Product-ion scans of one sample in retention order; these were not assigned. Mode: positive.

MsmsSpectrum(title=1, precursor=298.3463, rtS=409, mz=[120.986, 168.036, 175.116, 177.143, 180.925, 204.826, 226.017, 240.902, 243.206, 257.251, 265.143, 273.856, 275.263, 280.905, 281.142, 281.252, 282.316, 296.287, 298.348], i=[770, 620, 1005, 1022, 419, 871, 737, 687, 1022, 1089, 670, 335, 720, 787, 720, 754, 1022, 603, 10000])

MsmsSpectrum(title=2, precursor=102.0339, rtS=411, mz=[79.014, 84.961, 88.022, 100.038], i=[7822, 10000, 6733, 6040])

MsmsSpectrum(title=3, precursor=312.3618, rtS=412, mz=[87.938, 154.021, 158.877, 168.207, 172.143, 176.973, 186.807, 227.103, 241.940, 249.173, 257.179, 270.317, 270.845, 271.317, 276.868, 278.691, 288.108, 293.171, 305.911, 309.104, 310.346, 310.760, 312.362], i=[122, 73, 191, 252, 240, 154, 293, 130, 179, 187, 264, 362, 191, 175, 179, 159, 154, 232, 126, 146, 1467, 138, 10000])

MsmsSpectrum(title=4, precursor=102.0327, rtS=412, mz=[84.966, 88.024, 92.019, 97.032], i=[7734, 8936, 5601, 10000])

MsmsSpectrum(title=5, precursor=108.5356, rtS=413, mz=[87.003, 90.950, 96.011, 97.120], i=[3333, 9258, 10000, 4075])

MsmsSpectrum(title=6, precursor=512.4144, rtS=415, mz=[112.121, 125.036, 133.085, 177.114, 195.130, 247.888, 252.899, 257.961, 280.889, 305.939, 327.190, 357.228, 367.125, 394.123, 399.123, 415.119, 436.789, 449.228, 454.824, 470.004, 495.394, 495.807, 496.099, 496.325, 496.378, 497.437, 498.497, 503.249, 510.396, 512.420], i=[1307, 2288, 3594, 5557, 4053, 3333, 1896, 2418, 2288, 1765, 2876, 1372, 1307, 3530, 3269, 2091, 1960, 1960, 2026, 784, 10000, 1242, 1372, 850, 2615, 980, 2810, 980, 2354, 6274])

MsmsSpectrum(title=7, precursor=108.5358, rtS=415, mz=[87.002, 97.511, 97.868, 98.347, 98.495, 98.512, 98.678, 99.379], i=[1118, 3413, 2059, 5239, 4355, 10000, 2529, 941])

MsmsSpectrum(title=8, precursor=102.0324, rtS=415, mz=[79.020, 88.023, 97.026], i=[6406, 9375, 10000])

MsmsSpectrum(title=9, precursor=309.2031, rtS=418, mz=[131.974, 141.958, 147.002, 175.158, 181.948, 182.085, 235.020, 240.091, 249.185, 252.100, 253.937, 259.896, 261.160, 261.311, 267.206, 267.970, 268.859, 275.230, 276.865], i=[7351, 5000, 9115, 3676, 10000, 5147, 5147, 6909, 9705, 5295, 7351, 3383, 5735, 2500, 7056, 7499, 6472, 7499, 3383])

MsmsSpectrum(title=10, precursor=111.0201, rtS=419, mz=[79.016, 87.005, 96.009, 98.963, 99.012, 105.064, 106.145], i=[2354, 4485, 4338, 3381, 10000, 1396, 2869])

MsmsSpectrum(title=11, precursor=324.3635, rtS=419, mz=[107.965, 141.161, 183.030, 221.095, 228.156, 243.045, 267.271, 268.168, 275.857, 284.328, 285.267, 289.202, 303.184, 324.363], i=[1603, 1857, 633, 2025, 1772, 2913, 1434, 1772, 2532, 4219, 2448, 2025, 1182, 10000])

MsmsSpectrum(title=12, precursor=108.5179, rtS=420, mz=[87.005, 98.012, 98.512], i=[3518, 4575, 10000])

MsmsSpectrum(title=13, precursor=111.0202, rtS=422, mz=[75.542, 88.028, 98.513, 99.014, 99.507, 108.515], i=[865, 5244, 10000, 3567, 486, 3352])

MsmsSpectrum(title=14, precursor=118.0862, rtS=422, mz=[86.097, 87.899, 96.009, 118.088], i=[670, 335, 4077, 10000])

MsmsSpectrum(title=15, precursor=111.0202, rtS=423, mz=[96.007, 98.004, 98.515, 99.105, 99.200], i=[3728, 4119, 10000, 1504, 1242])

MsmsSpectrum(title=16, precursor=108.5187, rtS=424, mz=[87.000, 89.338, 97.512, 98.010, 98.513], i=[4639, 2319, 7319, 1666, 10000])

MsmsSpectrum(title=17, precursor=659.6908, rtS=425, mz=[89.059, 133.084, 141.067, 158.968, 177.132, 178.875, 236.871, 239.147, 295.894, 297.733, 312.362, 312.701, 312.915, 313.366, 314.364, 315.078, 330.846, 333.815, 416.891, 456.233, 460.266, 465.451, 477.733, 494.670, 499.825, 532.305, 610.620, 616.835, 619.900, 625.218, 659.692], i=[1238, 592, 888, 498, 269, 350, 592, 579, 606, 1090, 10000, 337, 269, 2786, 485, 404, 606, 431, 592, 350, 727, 444, 673, 310, 592, 1010, 256, 660, 538, 377, 646])

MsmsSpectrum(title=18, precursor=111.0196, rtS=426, mz=[87.003, 88.004, 88.020, 96.009, 97.007, 98.004, 109.036, 111.019], i=[6362, 10000, 6934, 6479, 7954, 6250, 7729, 7612])

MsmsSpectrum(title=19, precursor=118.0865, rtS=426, mz=[117.054, 118.087], i=[1820, 10000])

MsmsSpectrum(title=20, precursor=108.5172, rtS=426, mz=[87.011, 98.512, 98.552, 98.596, 98.658, 98.884, 100.849], i=[6611, 10000, 1653, 2698, 3567, 1305, 2957])

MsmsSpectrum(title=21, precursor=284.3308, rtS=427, mz=[85.096, 115.081, 203.979, 205.016, 224.856, 284.333], i=[1000, 2030, 1879, 1455, 576, 10000])

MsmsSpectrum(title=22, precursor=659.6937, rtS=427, mz=[177.111, 226.962, 240.942, 306.941, 312.361, 313.367, 314.362, 315.353, 321.889, 325.836, 365.132, 424.818, 452.774, 456.190, 457.193, 475.276, 475.332, 488.143, 488.239, 494.709, 513.274, 530.916, 544.733, 595.971, 637.987, 659.686], i=[1038, 1292, 1772, 962, 10000, 2710, 1215, 836, 962, 937, 886, 506, 1417, 1038, 1240, 405, 354, 1240, 1013, 1165, 582, 430, 1013, 506, 988, 1874])

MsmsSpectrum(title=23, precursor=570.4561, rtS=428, mz=[133.087, 177.117, 202.018, 219.124, 221.136, 312.918, 340.861, 371.228, 372.237, 374.097, 418.320, 431.754, 432.829, 460.070, 467.855, 489.830, 513.143, 515.271, 520.882, 527.997, 529.103, 529.995, 536.989, 539.499, 540.493, 540.773, 545.503, 551.794, 552.149, 553.420, 553.450, 554.450, 562.021, 563.417, 565.765, 570.460], i=[2163, 4470, 2356, 2356, 2549, 2981, 2693, 10000, 2788, 2837, 3462, 2886, 2693, 3364, 2356, 1923, 2739, 1443, 1731, 1875, 1971, 2452, 3220, 2932, 2115, 1827, 3413, 2356, 1971, 4038, 1875, 1346, 3220, 2163, 1154, 9663])

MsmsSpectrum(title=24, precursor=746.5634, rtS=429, mz=[87.046, 89.057, 117.091, 131.069, 133.090, 177.124, 178.117, 219.122, 239.112, 258.874, 283.955, 315.293, 327.207, 351.193, 364.850, 371.158, 385.195, 392.758, 438.872, 443.164, 476.828, 539.022, 554.426, 566.696, 576.430, 587.947, 594.860, 609.171, 626.634, 704.511, 717.477, 727.286, 729.529, 730.534, 733.427, 746.554], i=[3235, 2479, 2017, 3025, 1681, 1261, 1932, 1722, 2311, 2017, 2269, 1302, 2898, 2227, 2185, 1344, 1512, 1638, 1471, 1177, 1218, 1975, 1302, 1471, 2227, 1428, 1471, 1681, 1512, 2269, 1597, 1512, 1848, 1932, 1177, 10000])

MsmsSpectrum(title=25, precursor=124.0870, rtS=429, mz=[79.018, 88.024, 93.002, 93.034, 93.050, 93.130, 100.034, 109.044, 124.088], i=[3728, 3787, 1716, 4319, 947, 1243, 3787, 5737, 10000])

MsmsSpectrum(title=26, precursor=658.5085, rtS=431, mz=[89.062, 118.097, 127.143, 133.084, 162.859, 172.068, 175.109, 177.106, 177.128, 178.115, 210.925, 245.967, 267.180, 271.270, 284.177, 305.233, 312.365, 313.370, 318.890, 322.015, 342.817, 354.805, 364.820, 371.157, 373.848, 387.211, 402.933, 411.796, 459.751, 461.270, 493.406, 570.309, 607.074, 641.475, 655.688, 658.514], i=[1333, 1569, 2393, 2118, 1372, 1882, 1843, 4275, 2510, 1686, 1530, 2510, 1608, 1921, 2040, 1726, 1843, 3372, 1686, 2000, 2235, 1569, 1647, 1843, 2040, 1530, 1608, 1569, 1530, 1490, 2157, 1843, 1490, 2744, 1726, 10000])

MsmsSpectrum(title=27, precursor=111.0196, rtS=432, mz=[79.016, 88.020, 96.009, 106.020], i=[2754, 10000, 8696, 1305])

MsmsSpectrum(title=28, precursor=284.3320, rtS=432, mz=[80.947, 165.168, 177.087, 247.976, 252.751, 265.250, 267.050, 284.329], i=[1287, 1421, 1234, 858, 1126, 1072, 1501, 10000])

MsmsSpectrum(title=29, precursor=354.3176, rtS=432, mz=[80.945, 97.064, 127.141, 140.067, 147.084, 194.842, 230.740, 256.956, 263.243, 266.238, 270.841, 279.142, 282.156, 288.925, 296.338, 304.248, 312.258, 331.114, 331.208, 331.307, 331.871, 332.309, 334.869, 348.991, 352.338, 354.314], i=[4941, 3059, 6943, 6943, 8237, 5649, 5176, 5649, 5410, 7061, 2000, 3765, 4941, 3176, 7295, 823, 5527, 4236, 3176, 10000, 3059, 3765, 6001, 2354, 4470, 9531])

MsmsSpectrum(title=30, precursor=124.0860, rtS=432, mz=[87.942, 91.524, 99.527, 100.032, 124.086], i=[2791, 3350, 2976, 2186, 10000])

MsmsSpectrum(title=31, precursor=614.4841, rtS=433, mz=[85.098, 98.923, 133.087, 134.088, 177.111, 183.213, 190.232, 211.043, 226.944, 271.267, 288.205, 297.842, 317.298, 337.102, 360.217, 367.106, 394.154, 439.856, 512.932, 513.328, 515.759, 530.967, 532.800, 546.874, 553.411, 574.247, 585.804, 597.455, 598.459, 603.146, 614.481], i=[1166, 2400, 3533, 2034, 2834, 1200, 200, 1801, 1267, 1866, 1133, 1801, 2067, 2134, 634, 1666, 600, 1000, 1234, 1500, 1433, 700, 1466, 1899, 1633, 1033, 1133, 3899, 4600, 1267, 10000])

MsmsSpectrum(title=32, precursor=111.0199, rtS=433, mz=[87.005, 93.061, 99.008, 101.014], i=[10000, 769, 8203, 9873])

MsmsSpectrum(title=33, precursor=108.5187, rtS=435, mz=[89.506, 97.514, 98.513, 99.075], i=[2632, 3420, 10000, 1316])

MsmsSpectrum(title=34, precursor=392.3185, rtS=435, mz=[134.091, 140.067, 149.026, 174.123, 179.095, 206.899, 251.097, 279.225, 316.873, 347.904, 349.381, 352.203, 359.230, 371.128, 371.204, 375.148, 387.747, 390.237, 392.318], i=[1371, 1888, 2778, 1777, 1519, 1482, 1037, 1222, 1482, 1555, 1741, 1666, 1222, 1555, 1185, 1777, 555, 1852, 10000])

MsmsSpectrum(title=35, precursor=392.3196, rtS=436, mz=[149.022, 169.022, 297.818, 325.886, 337.113, 349.816, 353.204, 378.335, 392.317], i=[854, 2195, 366, 3901, 4023, 1951, 2195, 2317, 10000])

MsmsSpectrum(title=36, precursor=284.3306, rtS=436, mz=[99.115, 140.093, 156.991, 168.036, 174.998, 216.926, 218.869, 226.229, 237.174, 251.072, 269.208, 271.142, 284.332], i=[912, 755, 1038, 1541, 1636, 1541, 1069, 1981, 2139, 440, 2233, 189, 10000])

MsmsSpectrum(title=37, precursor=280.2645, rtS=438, mz=[142.964, 150.023, 180.073, 195.128, 197.115, 242.943, 245.120, 260.916, 262.273, 262.705, 263.266, 264.073, 267.277, 280.261], i=[3855, 2832, 2710, 723, 1927, 1868, 4639, 2229, 723, 422, 2952, 3313, 2529, 10000])

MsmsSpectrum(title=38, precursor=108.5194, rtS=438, mz=[87.003, 98.510, 99.353, 99.557], i=[3362, 10000, 1637, 2068])

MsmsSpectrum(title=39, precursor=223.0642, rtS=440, mz=[141.937, 155.969, 191.004, 200.976, 207.038, 209.010, 209.035, 223.062], i=[2700, 3005, 3313, 4233, 3130, 5581, 2883, 10000])

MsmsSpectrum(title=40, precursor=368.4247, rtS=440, mz=[107.963, 117.093, 125.029, 194.079, 198.965, 204.851, 244.162, 254.280, 256.295, 287.754, 298.346, 309.129, 339.164, 366.451, 366.805, 368.424], i=[714, 1081, 850, 811, 1100, 1042, 714, 734, 1699, 965, 830, 463, 463, 560, 1023, 10000])

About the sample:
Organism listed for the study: Homo sapiens
MS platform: maXis
Run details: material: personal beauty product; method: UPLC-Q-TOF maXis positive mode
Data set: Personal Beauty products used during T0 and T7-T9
